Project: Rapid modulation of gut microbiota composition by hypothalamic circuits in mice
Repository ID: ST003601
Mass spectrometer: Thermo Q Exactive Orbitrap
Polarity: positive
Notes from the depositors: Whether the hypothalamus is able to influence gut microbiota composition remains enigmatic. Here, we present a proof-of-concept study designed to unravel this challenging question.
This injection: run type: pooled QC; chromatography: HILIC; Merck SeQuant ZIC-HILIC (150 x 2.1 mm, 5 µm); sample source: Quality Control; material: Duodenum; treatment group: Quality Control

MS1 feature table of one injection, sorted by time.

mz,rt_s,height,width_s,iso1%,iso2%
489.114,989,8.4e5,16,15,-
130.097,989,4.0e5,16,-,-
158.092,989,3.4e5,16,-,-
146.165,989,3.0e5,19,-,-
303.202,989,2.3e5,13,-,-
83.080,989,1.9e5,16,-,-
184.144,989,1.7e5,16,-,-
184.124,989,1.6e5,10,-,-
152.022,989,1.3e5,29,-,-
358.184,989,1.1e5,16,-,-
275.044,989,9.8e4,13,-,-
230.186,989,6.8e4,87,-,-
611.543,989,5.4e4,90,-,-
219.134,989,4.3e4,32,-,-
83.063,992,3.7e5,19,-,-
213.075,992,8.1e4,16,-,-
212.139,992,8.0e4,16,-,-
511.291,992,6.3e4,13,-,-
375.235,996,3.8e5,16,-,-
361.198,996,1.8e5,13,-,-
282.078,996,4.6e4,19,-,-
170.092,999,1.5e6,13,7,-
274.187,999,1.4e6,23,11,-
241.129,999,1.7e5,16,-,-
181.133,999,1.5e5,19,-,-
191.139,999,8.8e4,16,-,-
257.124,1002,1.6e6,13,10,-
246.181,1002,9.3e5,13,-,-
338.182,1002,2.8e5,13,-,-
575.224,1002,9.1e4,13,-,-
199.975,1002,5.4e4,13,-,-
483.292,1002,4.7e4,16,-,-
204.123,1002,4.2e4,19,-,-
317.218,1005,3.2e5,16,-,-
114.099,1005,1.5e5,48,-,-
290.182,1005,9.8e4,13,-,-
374.240,1005,8.7e4,13,-,-
199.131,1005,8.4e4,19,-,-
123.055,1008,8.5e5,109,-,-
347.229,1008,3.6e5,16,-,-
333.192,1008,1.5e5,13,-,-
249.096,1008,1.4e5,13,-,-
298.151,1008,1.2e5,13,-,-
186.124,1008,1.2e5,19,-,-
285.119,1008,1.1e5,16,-,-
120.095,1008,1.0e5,35,-,-
242.150,1008,5.9e4,87,-,-
424.741,1008,5.4e4,13,-,-
157.109,1008,4.8e4,45,-,-
292.201,1008,4.0e4,13,-,-
77.036,1008,3.9e4,61,-,-
100.076,1012,1.8e6,42,-,-
214.647,1012,1.3e6,16,22,-
570.324,1012,1.2e6,16,30,6
141.113,1012,7.4e5,58,-,-
333.213,1012,3.3e5,13,-,-
294.217,1012,3.3e5,13,-,-
373.219,1012,1.6e5,16,-,-
414.245,1012,1.4e5,16,-,-
172.121,1012,8.7e4,16,-,-
459.292,1012,8.7e4,13,-,-
592.307,1012,6.9e4,13,-,-
171.113,1012,6.0e4,93,-,-
179.118,1012,4.7e4,42,-,-
406.295,1012,4.3e4,32,-,-
133.080,1012,4.2e4,35,-,-
172.152,1012,3.9e4,42,-,-
79.990,1015,8.4e5,154,-,-
136.048,1015,7.3e5,106,6,-
242.642,1015,5.2e5,16,19,-
129.102,1015,4.9e5,19,-,-
137.103,1015,4.8e5,10,-,-
148.110,1015,4.2e5,10,-,-
343.208,1015,4.1e5,19,16,-
260.172,1015,3.5e5,13,-,-
146.165,1015,3.1e5,19,-,-
187.180,1015,3.1e5,13,-,-
169.094,1015,3.0e5,16,-,-
154.124,1015,2.1e5,13,-,-
191.077,1015,2.0e5,16,-,-
342.177,1015,1.3e5,16,-,-
247.037,1015,1.2e5,16,-,-
288.666,1015,9.6e4,16,-,-
484.277,1015,8.7e4,13,-,-
288.228,1015,8.0e4,22,-,-
330.179,1015,8.0e4,13,-,-
167.081,1015,7.9e4,22,-,-
172.108,1015,6.3e4,35,-,-
576.323,1015,5.7e4,19,-,-
183.113,1015,5.4e4,42,-,-
213.123,1015,5.1e4,35,-,-
122.027,1015,5.0e4,93,-,-
228.171,1015,4.8e4,29,-,-
388.305,1015,4.6e4,90,-,-
166.072,1015,4.5e4,77,-,-
112.059,1015,4.4e4,29,-,-
186.087,1015,4.2e4,45,-,-
426.321,1015,3.9e4,42,-,-
272.171,1018,7.4e5,13,-,-
232.165,1018,7.2e5,13,-,-
84.081,1018,6.8e5,55,5,-
216.207,1018,2.6e5,13,-,-
276.191,1018,2.0e5,13,-,-
386.239,1018,1.4e5,16,-,-
462.267,1018,1.4e5,16,-,-
83.080,1018,1.4e5,38,-,-
147.121,1018,1.3e5,13,-,-
375.235,1018,1.3e5,13,-,-
438.234,1018,1.0e5,16,-,-
560.340,1018,8.6e4,13,-,-
81.064,1018,4.0e4,61,-,-
269.019,1018,3.9e4,13,-,-
105.070,1021,7.7e4,100,-,-
650.382,1021,4.3e4,22,-,-
185.128,1024,1.7e6,19,18,-
246.181,1024,1.5e6,16,10,-
369.249,1024,6.8e5,19,18,-
173.129,1024,1.9e5,32,-,-
506.301,1024,1.3e5,16,-,-
430.241,1024,5.4e4,16,-,-
205.155,1028,3.8e5,16,-,-
241.129,1028,1.8e5,16,-,-
257.124,1031,8.0e5,16,-,-
123.594,1031,4.0e5,16,-,-
475.241,1031,1.8e5,13,-,-
279.106,1031,1.1e5,13,-,-
430.266,1031,4.8e4,16,-,-
329.193,1034,2.0e5,16,-,-
260.197,1037,5.3e5,16,-,-
246.156,1037,9.2e4,13,-,-
187.144,1037,7.7e4,19,-,-
177.061,1037,7.4e4,16,-,-
244.165,1040,1.8e5,13,-,-
345.213,1040,1.5e5,26,-,-
475.287,1040,8.4e4,13,-,-
132.107,1040,5.2e4,32,-,-
317.193,1044,5.2e5,16,-,-
338.182,1044,4.5e5,13,-,-
315.203,1044,1.6e5,19,-,-
359.203,1044,7.9e4,16,-,-
346.208,1044,4.2e4,19,-,-
168.113,1044,4.1e4,52,-,-
128.071,1050,1.5e6,32,-,-
118.066,1050,9.4e5,13,-,-
125.071,1050,8.8e5,13,-,-
115.087,1050,6.9e5,42,-,-
121.065,1050,4.8e5,39,-,-
160.076,1050,2.5e5,42,-,-
428.784,1050,9.1e4,16,-,-
121.084,1050,7.3e4,29,-,-
135.088,1050,7.2e4,39,-,-
137.107,1050,4.1e4,39,-,-
244.129,1053,5.9e4,20,-,-
298.151,1053,5.5e4,16,-,-
284.135,1057,5.3e5,13,-,-
243.109,1057,5.2e5,23,8,-
310.176,1057,1.6e5,16,-,-
306.117,1057,1.0e5,13,-,-
132.096,1057,4.3e4,26,-,-
288.228,1060,5.7e5,13,13,-
270.119,1060,3.9e5,19,13,-
260.171,1060,1.7e5,16,-,-
144.618,1060,1.5e5,16,-,-
218.150,1060,1.4e5,16,-,-
347.203,1060,1.3e5,13,-,-
301.187,1060,1.1e5,13,-,-
129.074,1060,8.8e4,32,-,-
402.234,1060,7.6e4,13,-,-
110.072,1060,7.2e4,26,-,-
154.072,1060,6.1e4,100,-,-
132.107,1060,5.2e4,16,-,-
190.107,1060,4.8e4,77,-,-
264.120,1060,4.7e4,55,-,-
150.058,1063,1.7e6,64,-,-
213.098,1063,1.7e6,13,10,-
235.080,1063,1.5e5,13,-,-
213.639,1063,1.4e5,16,-,-
292.101,1063,8.0e4,16,-,-
172.097,1063,3.8e4,45,-,-
289.187,1066,4.3e5,13,-,-
278.128,1066,8.1e4,29,-,-
121.084,1066,7.1e4,19,-,-
123.100,1066,5.6e4,80,-,-
142.097,1066,4.1e4,148,-,-
74.096,1070,1.7e6,71,-,-
141.113,1070,6.5e5,142,-,-
331.197,1070,1.8e5,16,-,-
114.098,1070,1.4e5,39,-,-
265.091,1070,8.1e4,23,-,-
120.095,1070,7.3e4,87,-,-
304.161,1070,6.7e4,13,-,-
142.939,1070,5.2e4,177,-,-
131.120,1070,4.6e4,161,-,-
284.171,1070,4.6e4,58,-,-
182.092,1070,4.6e4,106,-,-
138.102,1073,6.2e4,29,-,-
246.156,1076,1.9e6,16,9,-
167.118,1076,1.5e5,23,-,-
513.309,1076,1.3e5,16,51,-
365.239,1079,8.5e4,13,-,-
